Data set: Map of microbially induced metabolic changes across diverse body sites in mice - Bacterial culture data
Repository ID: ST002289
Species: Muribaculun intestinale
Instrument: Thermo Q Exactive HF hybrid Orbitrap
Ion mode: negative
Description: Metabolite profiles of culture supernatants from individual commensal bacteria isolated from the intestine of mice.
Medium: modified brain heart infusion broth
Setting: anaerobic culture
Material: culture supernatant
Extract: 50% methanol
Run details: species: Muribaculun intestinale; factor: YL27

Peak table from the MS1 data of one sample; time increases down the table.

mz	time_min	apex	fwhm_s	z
203.905	4.24	4.0e4	10	-
208.061	4.24	3.4e4	8	-
287.087	4.24	3.3e4	8	-
238.020	4.24	2.9e4	4	-
229.860	4.24	2.9e4	6	-
159.899	4.24	2.6e4	12	-
291.097	4.24	2.0e4	6	-
343.081	4.24	1.9e4	10	-
183.847	4.24	1.9e4	13	-
392.137	4.24	1.8e4	7	-
285.839	4.24	1.7e4	4	-
97.029	4.24	1.7e4	12	-
201.876	4.24	1.5e4	10	-
219.033	4.24	1.5e4	6	-
200.880	4.24	1.5e4	10	-
292.859	4.24	1.4e4	12	-
248.858	4.24	1.4e4	5	-
262.833	4.24	1.4e4	7	-
399.169	4.24	1.2e4	4	-
324.839	4.24	1.2e4	6	-
125.024	4.25	4.4e4	16	-
144.959	4.25	2.8e4	32	-
424.148	4.25	1.2e4	4	-
142.913	4.26	4.1e4	10	-
179.011	4.26	3.8e4	8	-
89.008	4.26	2.9e4	15	-
121.913	4.26	2.2e4	12	-
260.113	4.26	1.5e4	6	-
73.029	4.26	1.4e4	14	-
351.092	4.27	1.2e5	8	1
376.163	4.27	7.4e4	9	1
305.086	4.27	5.8e4	8	1
290.862	4.27	5.2e4	12	-
131.046	4.27	3.9e4	7	-
311.108	4.27	3.7e4	5	-
341.063	4.27	3.6e4	6	-
225.914	4.27	3.4e4	31	-
301.103	4.27	3.0e4	6	-
390.102	4.27	2.4e4	7	-
151.996	4.27	2.3e4	32	-
